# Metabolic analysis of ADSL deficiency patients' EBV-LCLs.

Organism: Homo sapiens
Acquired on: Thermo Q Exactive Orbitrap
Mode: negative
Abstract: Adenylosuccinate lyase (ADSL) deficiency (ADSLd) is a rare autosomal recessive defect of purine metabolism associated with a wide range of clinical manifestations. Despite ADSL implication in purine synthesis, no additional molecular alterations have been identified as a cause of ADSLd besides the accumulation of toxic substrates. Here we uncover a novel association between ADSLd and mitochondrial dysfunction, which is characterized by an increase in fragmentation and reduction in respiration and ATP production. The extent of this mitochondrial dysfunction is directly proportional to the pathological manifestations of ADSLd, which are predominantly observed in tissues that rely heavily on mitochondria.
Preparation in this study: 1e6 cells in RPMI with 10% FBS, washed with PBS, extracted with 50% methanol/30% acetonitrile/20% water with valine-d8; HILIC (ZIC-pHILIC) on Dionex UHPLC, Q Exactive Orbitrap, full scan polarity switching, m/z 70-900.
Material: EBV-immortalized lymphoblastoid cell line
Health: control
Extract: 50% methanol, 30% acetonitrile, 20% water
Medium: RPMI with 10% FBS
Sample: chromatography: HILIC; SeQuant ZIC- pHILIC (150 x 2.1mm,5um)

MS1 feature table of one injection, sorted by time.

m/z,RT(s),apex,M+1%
245.103,152,3.3e5,-
231.088,152,3.0e5,-
436.284,152,2.9e5,-
227.140,152,2.9e5,-
599.321,152,2.8e5,-
213.078,152,2.7e5,-
155.035,152,2.5e5,-
131.071,152,2.4e5,-
159.066,152,2.3e5,-
226.109,152,2.2e5,-
185.046,152,2.1e5,-
217.072,152,2.0e5,-
247.119,152,2.0e5,-
203.093,152,1.9e5,-
243.088,152,1.8e5,-
187.098,152,1.7e5,-
223.109,152,1.7e5,-
233.103,152,1.7e5,-
229.108,152,1.6e5,-
133.087,152,1.6e5,-
229.072,152,1.5e5,-
271.119,152,1.5e5,-
165.056,152,1.5e5,-
147.066,152,1.5e5,-
141.056,152,1.5e5,-
162.980,152,1.5e5,-
269.103,152,1.4e5,-
211.061,152,1.4e5,-
173.082,152,1.3e5,-
224.093,152,1.3e5,-
199.098,152,1.3e5,-
225.077,152,1.3e5,-
125.061,152,1.3e5,-
211.098,152,1.2e5,-
257.104,152,1.2e5,-
183.066,152,1.2e5,-
283.155,152,1.2e5,-
239.093,152,1.1e5,-
241.108,152,1.1e5,-
111.045,152,1.1e5,-
397.199,152,1.1e5,-
197.082,152,1.1e5,-
297.135,152,1.0e5,-
217.108,152,1.0e5,-
321.107,152,9.9e4,-
267.124,152,9.7e4,-
283.119,152,9.6e4,-
299.150,152,9.5e4,-
196.098,152,9.4e4,-
108.022,152,9.4e4,-
255.088,152,9.1e4,-
198.865,152,8.3e4,-
313.130,152,8.1e4,-
253.109,152,8.0e4,-
130.095,152,8.0e4,-
209.082,152,7.9e4,-
238.122,152,7.8e4,-
255.124,152,7.8e4,-
125.024,152,7.7e4,-
299.114,152,7.7e4,-
126.056,152,7.7e4,-
259.083,152,7.5e4,-
285.135,152,7.3e4,-
267.160,152,6.9e4,-
287.114,152,6.8e4,-
285.098,152,6.5e4,-
351.146,152,6.4e4,-
279.124,152,6.0e4,-
186.114,154,7.9e5,-
159.056,154,5.6e5,-
123.057,154,4.4e5,-
187.061,154,3.8e5,-
99.057,154,3.5e5,-
143.035,154,3.5e5,-
127.040,154,3.4e5,-
177.023,154,3.3e5,-
156.067,154,3.3e5,-
145.051,154,3.2e5,-
133.992,154,2.8e5,-
93.046,154,2.8e5,-
132.868,154,2.8e5,-
158.082,154,2.7e5,-
188.093,154,2.7e5,-
201.077,154,2.5e5,-
215.093,154,2.3e5,-
170.082,154,2.1e5,-
454.112,154,2.1e5,-
99.009,154,2.1e5,-
180.813,154,2.0e5,-
226.552,154,1.8e5,-
184.062,154,1.5e5,-
144.067,154,1.4e5,-
203.056,154,1.4e5,-
189.077,154,1.2e5,-
186.077,154,1.2e5,-
161.082,154,1.1e5,-
138.056,154,1.1e5,-
159.030,154,1.0e5,-
154.051,154,1.0e5,-
122.073,154,9.7e4,-
169.051,154,9.5e4,-
159.103,154,9.2e4,-
198.077,154,9.2e4,-
153.056,154,8.8e4,-
172.062,154,8.3e4,-
188.035,154,7.7e4,-
113.036,154,7.2e4,-
145.087,154,7.1e4,-
96.960,154,6.9e4,-
301.130,154,6.3e4,-
179.071,154,6.0e4,-
207.088,154,6.0e4,-
191.083,155,7.4e5,-
176.817,155,2.9e5,-
482.255,155,2.5e5,71
125.036,155,2.1e5,-
166.051,155,1.6e5,-
201.088,155,1.1e5,-
215.056,155,9.1e4,-
162.023,155,8.3e4,-
178.815,156,4.9e5,-
136.991,156,1.3e5,-
220.767,156,1.3e5,-
254.698,156,1.0e5,-
172.098,156,8.7e4,-
115.040,159,5.5e5,-
192.034,159,1.8e5,-
140.978,159,1.1e5,-
219.186,159,1.1e5,-
310.878,159,6.0e4,-
195.906,160,1.2e5,-
150.056,160,1.1e5,-
204.067,160,7.1e4,-
169.009,160,6.5e4,-
80.917,161,2.7e5,-
140.035,161,7.1e4,-
272.922,161,6.6e4,-
194.906,164,6.6e5,-
133.051,165,4.9e5,-
114.936,166,1.5e5,-
88.012,166,7.7e4,-
219.186,167,1.0e5,-
73.030,169,5.1e5,-
281.099,170,3.8e5,-
162.077,170,2.3e5,-
125.900,170,2.2e5,-
249.171,170,9.8e4,-
437.215,171,1.5e5,-
300.028,171,1.2e5,-
298.030,171,1.2e5,-
262.067,171,8.9e4,-
146.082,171,8.6e4,-
178.051,172,5.7e5,-
184.968,172,3.2e5,-
219.186,172,1.1e5,-
346.050,172,7.4e4,-
156.943,172,7.0e4,-
73.030,174,5.2e5,-
189.034,174,7.9e4,-
114.902,174,6.3e4,-
78.919,175,2.5e5,-
179.035,176,4.6e5,-
88.040,176,2.4e5,-
303.081,176,6.2e4,-
175.061,177,1.2e5,-
218.092,177,9.1e4,-
202.072,177,6.8e4,-
102.056,179,5.7e5,-
111.020,179,3.3e5,-
240.085,179,2.5e5,-
220.107,179,1.1e5,-
218.113,179,7.7e4,-
110.976,180,1.9e5,-
392.069,180,1.2e5,-
312.915,180,1.1e5,-
154.037,180,8.7e4,-
78.919,181,2.5e5,-
125.900,183,2.2e5,-
166.018,184,4.8e5,-
174.955,184,1.6e5,-
144.030,184,6.3e4,-
190.072,185,2.9e5,-
219.210,186,6.9e4,-
251.149,186,6.5e4,-
173.045,188,5.7e5,-
219.164,188,1.1e5,-
329.086,188,8.5e4,-
90.028,189,4.8e5,-
82.954,189,2.2e5,-
266.090,189,6.6e4,-
134.047,190,5.2e5,7
243.081,190,1.5e5,-
76.970,191,2.7e5,-
125.900,191,1.6e5,-
84.951,191,1.1e5,-
268.925,191,8.6e4,-
89.015,191,7.7e4,-
89.021,193,1.9e5,-
174.049,193,6.1e4,-
196.029,194,1.8e5,-
400.868,194,1.4e5,-
73.030,195,5.1e5,-
219.187,195,1.2e5,-
254.882,196,1.3e5,-
252.884,196,1.0e5,-
89.033,198,2.2e5,-
142.051,198,1.7e5,-
272.883,198,9.6e4,-
163.040,199,9.4e4,-
93.019,199,8.0e4,-
219.208,199,7.8e4,-
268.740,199,7.2e4,-
219.142,199,6.1e4,-
221.012,200,5.4e5,-
186.046,200,3.6e5,-
129.019,200,2.4e5,-
85.030,202,4.5e5,-
307.112,202,3.1e5,-
206.950,202,1.6e5,-
71.014,202,1.2e5,-
134.973,202,6.3e4,-
178.072,202,6.0e4,-
232.925,203,2.5e5,-
89.047,203,1.0e5,-
89.001,203,9.9e4,-
91.029,204,4.4e5,-
95.980,204,3.7e5,-
94.030,204,1.1e5,-
94.993,204,6.1e4,-
129.092,205,7.1e5,-
154.947,205,3.0e5,-
103.040,205,2.5e5,-
173.957,205,2.0e5,-
146.046,207,5.9e5,-
125.900,207,1.9e5,-
219.186,207,1.2e5,-
377.984,207,6.8e4,-
140.986,207,6.3e4,-
112.052,208,6.0e5,-
126.905,208,1.8e5,-
141.011,208,6.4e4,-
156.963,209,9.6e4,-
72.009,209,7.9e4,-
179.056,209,7.1e4,-
129.039,210,4.0e5,-
89.027,210,3.7e5,11
89.002,212,6.8e4,-
89.033,213,2.1e5,-
120.067,213,9.0e4,-
89.016,214,3.1e5,-
89.027,214,3.1e5,13
89.028,214,1.4e5,-
89.034,214,1.4e5,-
219.142,214,7.0e4,-
146.046,215,8.1e5,-
235.954,215,3.2e5,-
114.936,217,1.5e5,-
148.062,218,2.3e5,-
338.037,218,8.6e4,-
283.079,218,7.1e4,-
101.981,218,6.4e4,-
150.017,219,2.8e5,-
249.049,219,8.5e4,-
315.058,219,7.8e4,-
269.213,219,6.9e4,-
73.030,220,4.7e5,-
313.931,220,1.1e5,-
444.199,220,1.1e5,-
147.045,220,8.4e4,-
204.064,220,6.6e4,-
243.062,222,6.0e5,12
111.020,222,4.1e5,-
85.030,223,4.3e5,-
129.019,223,2.3e5,-
115.004,223,2.2e5,-
322.989,223,1.3e5,-
343.056,223,7.2e4,-
171.031,223,6.0e4,-
90.028,224,4.0e5,-
324.987,224,1.4e5,-
365.038,224,1.4e5,-
219.186,224,1.2e5,-
219.184,224,8.8e4,-
405.031,224,8.0e4,-
125.900,225,2.3e5,-
372.105,227,4.9e5,18
135.066,227,2.8e5,-
299.066,227,1.4e5,-
481.162,227,1.3e5,-
337.907,227,7.6e4,-
282.252,228,9.8e4,-
303.063,228,6.4e4,-
129.032,229,1.9e5,-
259.074,230,5.6e5,11
76.970,230,2.8e5,-
322.069,230,1.7e5,-
299.092,230,1.4e5,-
268.740,230,6.7e4,-
97.030,230,6.5e4,-
432.080,230,6.5e4,-
213.013,232,8.3e5,7
85.030,232,4.0e5,-
118.005,232,8.7e4,-
79.956,232,6.8e4,-
84.009,233,7.5e5,-
128.030,233,6.8e5,-
123.902,233,6.7e5,-
102.056,233,6.2e5,-
115.040,233,4.7e5,-
125.900,233,2.4e5,-
219.164,233,1.3e5,-
157.013,233,6.4e4,-
191.031,233,6.1e4,-
130.087,234,6.5e5,-
128.031,234,6.4e5,-
98.967,234,8.9e4,-
215.838,234,7.3e4,-
388.117,236,3.0e5,-
128.018,236,1.3e5,-
128.077,236,9.0e4,-
151.021,236,7.9e4,-
149.046,236,7.1e4,-
497.173,236,6.3e4,-
135.031,237,5.2e5,-
115.004,237,4.7e5,-
128.042,237,2.9e5,-
82.030,237,1.0e5,-
128.015,237,6.4e4,-
279.060,238,8.8e5,-
410.099,238,1.3e5,-
193.072,238,1.2e5,-
85.030,239,4.4e5,-
411.057,239,1.7e5,-
238.090,239,7.4e4,-
561.123,239,6.1e4,-
257.078,241,4.8e5,12
303.000,241,1.8e5,29
114.936,241,1.8e5,-
303.998,241,9.9e4,-
128.030,242,6.4e5,-
128.025,242,1.1e5,-
366.167,242,7.9e4,-
226.084,242,7.5e4,-
251.148,242,6.5e4,-
389.120,242,6.4e4,-
271.882,242,5.9e4,-
224.763,243,4.0e5,-
128.050,243,3.4e5,-
125.900,243,2.9e5,-
212.018,243,2.2e5,-
128.023,243,2.1e5,-
127.994,243,1.3e5,-
280.063,243,1.1e5,-
147.066,243,6.7e4,-
222.765,244,5.3e5,-
220.767,244,2.1e5,-
128.056,244,8.4e4,-
219.088,244,6.7e4,-
87.020,244,6.4e4,-
190.010,246,4.9e5,6
85.030,246,4.7e5,-
339.123,246,1.1e5,-
140.986,246,1.1e5,-
349.126,246,9.9e4,-
128.053,246,8.7e4,-
72.009,246,6.9e4,-
239.065,246,6.5e4,-
103.015,246,5.9e4,-
227.961,247,2.0e5,-
301.042,247,1.6e5,-
127.996,247,1.1e5,-
363.017,247,7.3e4,-
225.934,247,5.9e4,-
129.092,248,8.0e5,-
123.902,248,7.2e5,-
105.936,248,5.1e5,-
128.019,248,2.8e5,-
295.974,248,1.7e5,-
155.010,248,1.6e5,-
452.067,248,6.2e4,-
128.021,249,3.8e5,-
80.917,249,1.8e5,-
379.978,249,1.4e5,-
219.164,249,9.9e4,-
173.082,249,8.1e4,-
255.982,251,3.1e5,-
128.051,251,2.5e5,-
176.056,251,2.2e5,-
90.971,251,1.9e5,-
323.024,251,1.7e5,-
224.023,251,1.1e5,-
175.061,251,1.1e5,-
361.947,251,9.6e4,-
317.079,251,7.7e4,-
123.902,252,7.7e5,-
144.030,253,4.6e5,-
134.865,253,1.8e5,-
307.167,253,8.3e4,-
241.108,253,7.9e4,-
147.049,255,5.3e5,-
